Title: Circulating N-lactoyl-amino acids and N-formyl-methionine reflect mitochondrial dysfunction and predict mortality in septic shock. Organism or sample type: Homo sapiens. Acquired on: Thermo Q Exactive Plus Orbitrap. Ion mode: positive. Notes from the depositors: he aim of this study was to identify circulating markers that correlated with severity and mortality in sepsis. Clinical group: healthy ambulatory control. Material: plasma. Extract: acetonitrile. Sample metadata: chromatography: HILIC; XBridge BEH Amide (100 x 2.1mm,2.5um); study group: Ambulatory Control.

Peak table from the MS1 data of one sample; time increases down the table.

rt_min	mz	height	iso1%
3.87	144.066	6.0e5	-
3.87	385.109	3.2e5	-
3.87	82.945	2.8e5	-
3.87	298.114	2.7e5	-
3.87	162.022	2.7e5	-
3.87	257.226	2.4e5	-
3.87	96.922	2.4e5	-
3.87	269.088	2.1e5	-
3.87	337.142	1.8e5	-
3.87	206.118	1.8e5	-
3.87	166.072	1.8e5	-
3.87	513.299	1.6e5	-
3.87	179.037	1.5e5	-
3.87	134.060	1.4e5	-
3.87	271.075	1.4e5	-
3.87	310.165	1.2e5	-
3.87	203.081	1.1e5	-
3.87	302.196	1.1e5	-
3.87	204.044	9.0e4	-
3.87	89.035	8.9e4	-
3.87	196.865	8.6e4	-
3.87	408.179	7.8e4	-
3.87	198.862	7.8e4	-
3.87	98.919	7.6e4	-
3.87	343.005	7.6e4	-
3.87	149.027	7.6e4	-
3.87	251.075	7.6e4	-
3.87	112.896	7.4e4	-
3.87	180.087	7.1e4	-
3.87	254.824	6.9e4	-
3.87	138.906	6.2e4	-
3.87	345.002	5.5e4	-
3.87	322.039	5.4e4	-
3.87	267.134	5.2e4	-
3.87	290.142	4.7e4	-
3.87	360.069	4.6e4	-
3.87	227.039	4.3e4	-
3.87	314.779	4.3e4	-
3.87	140.904	4.3e4	-
3.87	258.818	4.2e4	-
3.87	250.988	4.2e4	-
3.87	315.080	3.8e4	-
3.87	222.076	3.4e4	-
3.87	520.339	3.3e4	-
3.89	173.128	5.0e5	9
3.89	217.068	1.1e5	-
3.89	249.021	6.9e4	-
3.89	235.133	5.9e4	-
3.89	263.139	5.5e4	-
3.89	245.096	4.7e4	-
3.89	506.201	4.4e4	-
3.89	142.061	4.4e4	-
3.89	319.129	4.1e4	-
3.89	169.053	4.0e4	-
3.89	253.143	3.6e4	-
3.89	274.165	3.4e4	-
3.89	183.076	3.1e4	-
3.91	162.058	8.5e5	6
3.91	220.129	7.2e5	8
3.91	145.032	6.7e5	6
3.91	170.081	3.4e5	8
3.91	104.071	2.0e5	-
3.91	155.045	1.6e5	-
3.91	237.087	1.6e5	-
3.91	190.061	1.3e5	-
3.91	230.054	1.1e5	-
3.91	172.072	1.1e5	-
3.91	189.087	7.3e4	-
3.91	99.026	5.1e4	-
3.91	116.053	3.1e4	-
3.93	134.027	1.8e5	-
3.93	186.112	1.0e5	-
3.93	263.103	9.9e4	-
3.93	88.022	8.8e4	-
3.93	291.118	5.1e4	-
3.93	363.238	4.4e4	-
3.93	153.055	4.3e4	-
3.93	223.108	4.1e4	-
3.93	194.054	3.9e4	-
3.93	531.149	3.8e4	-
3.93	81.034	3.2e4	-
3.96	287.100	9.6e4	-
3.96	275.106	6.6e4	-
3.96	217.082	6.4e4	-
3.96	246.097	5.7e4	-
3.96	568.348	5.4e4	-
3.96	294.957	4.9e4	-
3.96	224.128	4.7e4	-
3.96	281.113	4.4e4	-
3.96	290.160	4.3e4	-
3.96	179.070	3.7e4	-
3.96	246.847	3.4e4	-
3.96	144.987	3.3e4	-
3.96	244.850	3.1e4	-
3.96	186.891	3.1e4	-
3.98	197.001	3.2e5	-
3.98	270.170	3.0e5	16
3.98	209.048	2.0e5	-
3.98	174.998	1.4e5	-
3.98	183.069	1.2e5	-
3.98	196.097	1.1e5	-
3.98	236.998	1.1e5	-
3.98	231.030	8.8e4	-
3.98	313.100	6.5e4	-
3.98	224.074	6.5e4	-
3.98	208.118	6.4e4	-
3.98	174.112	4.6e4	-
3.98	239.064	4.4e4	-
3.98	238.071	4.4e4	-
3.98	300.180	3.6e4	-
3.98	214.138	3.3e4	-
4.00	160.133	6.2e5	9
4.00	75.055	1.8e5	-
4.00	104.992	1.6e5	-
4.00	128.933	1.3e5	-
4.00	199.001	9.2e4	-
4.00	136.049	6.6e4	-
4.00	130.930	4.1e4	-
4.00	216.077	3.6e4	-
4.00	205.050	3.5e4	-
4.00	244.079	3.2e4	-
4.02	307.019	1.8e5	-
4.02	73.076	1.0e5	-
4.02	176.037	8.8e4	-
4.02	191.081	5.2e4	-
4.02	212.103	4.8e4	-
4.04	589.301	5.1e5	37
4.04	380.256	1.6e5	-
4.04	189.067	1.4e5	-
4.04	177.102	6.7e4	-
4.04	145.076	6.3e4	-
4.04	491.106	6.2e4	-
4.04	525.329	6.2e4	-
4.04	264.123	4.4e4	-
4.06	157.076	5.5e5	-
4.06	91.054	5.5e5	-
4.06	475.132	3.8e5	25
4.06	175.086	3.8e5	-
4.06	219.076	3.0e5	-
4.06	160.076	3.0e5	-
4.06	265.035	2.7e5	-
4.06	221.092	2.6e5	-
4.06	338.150	2.4e5	25
4.06	190.097	2.0e5	-
4.06	679.221	1.9e5	40
4.06	158.084	1.8e5	-
4.06	201.065	1.7e5	-
4.06	346.155	1.4e5	-
4.06	355.004	1.4e5	-
4.06	173.071	1.3e5	-
4.06	560.306	1.3e5	-
4.06	176.128	1.0e5	-
4.06	467.152	8.8e4	-
4.06	402.238	5.5e4	-
4.06	194.102	5.4e4	-
4.06	462.196	5.3e4	-
4.06	158.060	5.0e4	-
4.06	95.060	4.7e4	-
4.06	333.022	4.6e4	-
4.08	130.065	8.9e5	13
4.08	86.096	7.9e5	-
4.08	206.095	6.2e5	-
4.08	170.060	4.9e5	-
4.08	431.169	4.1e5	-
4.08	143.073	3.2e5	-
4.08	117.057	3.1e5	12
4.08	149.023	2.5e5	-
4.08	701.204	2.5e5	43
4.08	115.054	2.2e5	-
4.08	218.092	2.0e5	-
4.08	142.065	2.0e5	-
4.08	138.055	1.6e5	-
4.08	786.599	1.3e5	51
4.08	453.150	1.0e5	-
4.08	206.117	9.0e4	-
4.08	581.075	8.2e4	-
4.08	314.148	6.8e4	-
4.08	357.001	6.4e4	-
4.08	780.550	5.9e4	-
4.08	183.102	5.7e4	-
4.08	565.261	5.5e4	-
4.08	290.035	4.7e4	-
4.08	116.082	4.2e4	-
4.08	115.095	4.1e4	-
4.10	782.568	3.4e5	43
4.10	77.038	2.8e5	-
4.10	74.023	1.7e5	-
4.10	319.981	1.4e5	-
4.10	307.144	1.3e5	-
4.10	785.585	7.9e4	-
4.10	228.232	6.3e4	-
4.10	381.259	4.0e4	-
4.10	378.240	3.8e4	-
4.10	522.355	3.8e4	-
4.10	108.044	3.6e4	-
4.12	167.083	8.3e5	-
4.12	121.078	4.2e5	-
4.12	207.112	3.2e5	-
4.12	93.070	2.5e5	-
4.12	760.583	1.5e5	61
4.12	477.213	1.5e5	34
4.12	105.070	1.3e5	-
4.12	385.219	1.1e5	-
4.12	79.054	1.0e5	-
4.12	375.085	1.0e5	-
4.12	229.154	9.3e4	-
4.12	811.603	8.7e4	-
4.12	808.582	8.5e4	66
4.12	92.057	7.7e4	-
4.12	451.136	6.6e4	-
4.12	104.062	6.6e4	-
4.12	185.056	6.4e4	-
4.12	147.121	6.4e4	-
4.12	89.038	5.9e4	-
4.12	497.342	5.8e4	-
4.12	172.119	5.0e4	-
4.12	382.271	4.8e4	-
4.12	130.069	4.7e4	-
4.12	327.007	4.6e4	-
4.12	317.160	4.1e4	-
4.14	190.086	7.7e5	12
4.14	136.076	6.8e5	-
4.14	253.056	5.6e5	11
4.14	303.095	5.5e5	-
4.14	247.048	4.4e5	-
4.14	192.105	4.0e5	-
4.14	359.111	2.6e5	-
4.14	513.299	2.5e5	39
4.14	175.079	2.5e5	-
4.14	436.121	2.4e5	-
4.14	758.569	2.3e5	63
4.14	158.117	2.0e5	-
4.14	148.076	1.9e5	-
4.14	102.046	1.7e5	-
4.14	121.065	1.5e5	-
4.14	385.142	1.5e5	-
4.14	119.073	1.5e5	-
4.14	191.085	1.5e5	-
4.14	570.320	1.5e5	55
4.14	275.124	1.4e5	-
4.14	264.126	1.3e5	-
4.14	183.076	1.2e5	-
4.14	174.055	1.2e5	-
4.14	359.124	1.1e5	-
4.14	479.127	1.1e5	-
4.14	806.567	1.0e5	55
4.14	236.171	1.0e5	-
4.14	188.049	9.3e4	-
4.14	135.003	8.0e4	-
4.14	431.182	7.9e4	-
4.14	358.115	7.6e4	-
4.14	150.055	6.7e4	-
4.14	132.102	6.3e4	-
4.14	138.066	5.6e4	-
4.14	214.047	5.0e4	-
4.14	428.172	4.8e4	-
4.14	269.030	4.4e4	-
4.14	501.198	3.6e4	-
4.14	832.581	3.6e4	-
4.15	281.113	7.5e5	17
4.15	220.064	7.0e5	8
4.15	120.077	3.5e5	-
4.15	130.050	3.3e5	-
4.15	85.028	3.1e5	-
4.15	234.167	2.2e5	-
4.15	291.031	1.9e5	-
4.15	242.045	1.9e5	-
4.15	163.086	1.4e5	-
4.15	646.415	1.2e5	-
4.15	74.071	8.3e4	-
4.15	529.293	6.9e4	-
4.15	88.039	4.6e4	-
4.17	197.001	6.8e5	-
4.17	296.149	5.6e5	14
4.17	80.049	4.5e5	-
4.17	155.974	2.7e5	-
4.17	333.078	2.0e5	-
4.17	226.082	1.5e5	-
4.17	214.143	1.2e5	-
4.17	591.317	1.2e5	-
4.17	173.081	1.2e5	-
4.17	138.013	1.1e5	-
4.17	154.061	9.8e4	-
4.17	226.024	9.6e4	-
4.17	199.001	9.2e4	-
4.17	203.053	9.1e4	-
4.17	257.155	9.0e4	-
4.17	388.269	8.4e4	-
4.17	256.096	6.9e4	-
4.17	254.136	6.7e4	-
4.17	175.119	6.5e4	-
4.17	71.049	5.7e4	-
4.17	339.166	5.5e4	-
4.17	162.056	4.9e4	-
4.19	203.139	2.0e5	-
4.19	246.108	1.9e5	-
4.19	133.098	1.5e5	-
4.19	268.008	1.1e5	-
4.19	256.118	9.0e4	-
4.19	446.260	7.2e4	-
4.19	444.222	4.4e4	-
4.19	163.053	3.2e4	-
4.21	784.581	1.3e5	-
4.21	402.233	1.2e5	-
4.21	223.020	1.2e5	-
4.21	133.060	1.1e5	-
4.21	182.093	1.0e5	-
4.21	361.165	9.9e4	-
4.21	233.150	9.0e4	-
4.21	363.126	7.6e4	-
4.21	418.143	7.6e4	-
4.21	361.139	5.0e4	-
4.21	351.157	4.2e4	-
4.21	263.024	3.8e4	-
4.23	115.087	2.4e5	-
4.23	810.599	1.6e5	-
4.23	234.024	1.4e5	-
4.23	358.207	9.3e4	-
4.23	511.283	8.8e4	-
4.23	188.092	8.5e4	-
4.23	235.019	7.4e4	-
4.23	236.021	5.4e4	-
4.23	293.980	5.0e4	-
4.23	489.298	4.7e4	-
4.23	161.092	3.9e4	-
4.23	154.084	3.6e4	-
4.25	87.093	2.6e5	-
4.25	191.081	2.3e5	11
4.25	117.114	9.8e4	-
4.25	329.142	8.8e4	-
4.25	153.090	7.6e4	-
4.25	291.982	7.2e4	-
4.25	192.039	6.0e4	-
4.25	75.031	5.9e4	-
4.25	192.089	5.6e4	-
4.25	73.028	4.7e4	-
4.25	194.102	4.6e4	-
4.25	170.081	4.0e4	-
4.25	142.061	3.5e4	-
4.25	180.102	3.4e4	-
4.27	86.099	4.0e5	-
4.27	176.029	3.6e5	-
4.27	672.358	2.5e5	36
4.27	563.246	2.3e5	31
4.27	242.051	2.0e5	-
4.27	86.100	1.4e5	-
4.27	366.187	1.1e5	-
4.27	585.227	9.1e4	-
4.27	314.180	5.9e4	-
4.27	190.107	4.2e4	-
4.27	210.079	3.5e4	-
4.29	257.074	5.2e5	9
4.29	558.290	2.9e5	37
4.29	273.048	1.9e5	-
4.29	132.066	1.2e5	-
4.29	90.055	1.2e5	-
4.29	347.221	1.1e5	-
4.29	181.046	9.5e4	-
4.29	264.033	8.9e4	-
4.29	255.123	3.9e4	-
4.29	93.065	3.7e4	-
4.29	255.133	3.4e4	-
4.31	137.068	3.7e5	-
4.31	187.058	2.7e5	-
4.31	283.033	2.6e5	-
4.31	192.102	1.4e5	-
4.31	277.104	7.9e4	-
4.31	217.068	6.3e4	-
4.31	240.084	5.6e4	-
4.31	640.368	5.6e4	-
4.31	174.112	4.1e4	-
4.31	155.045	4.0e4	-
4.31	404.958	3.6e4	-
4.31	286.114	3.4e4	-
4.33	263.139	3.2e5	15
4.33	289.040	2.8e5	11
4.33	223.108	1.8e5	-
4.33	245.077	1.7e5	-
4.33	96.081	1.4e5	-
4.33	473.064	1.2e5	-
4.33	495.045	8.5e4	-
4.33	103.050	6.9e4	-
4.33	147.047	6.8e4	-
4.33	253.128	6.1e4	-
4.33	270.155	5.7e4	-
4.33	209.056	4.9e4	-
4.33	164.074	3.8e4	-
4.33	305.014	3.8e4	-
4.33	184.133	3.6e4	-
4.35	276.180	6.5e5	14
4.35	258.074	3.7e5	11
4.35	264.082	1.2e5	-
4.35	215.064	7.8e4	-
4.35	168.077	6.4e4	-
4.35	200.139	4.9e4	-
4.37	159.113	6.7e5	8
4.37	413.017	1.4e5	-
4.37	209.102	7.1e4	-
4.37	186.087	6.9e4	-
4.37	434.999	5.7e4	-
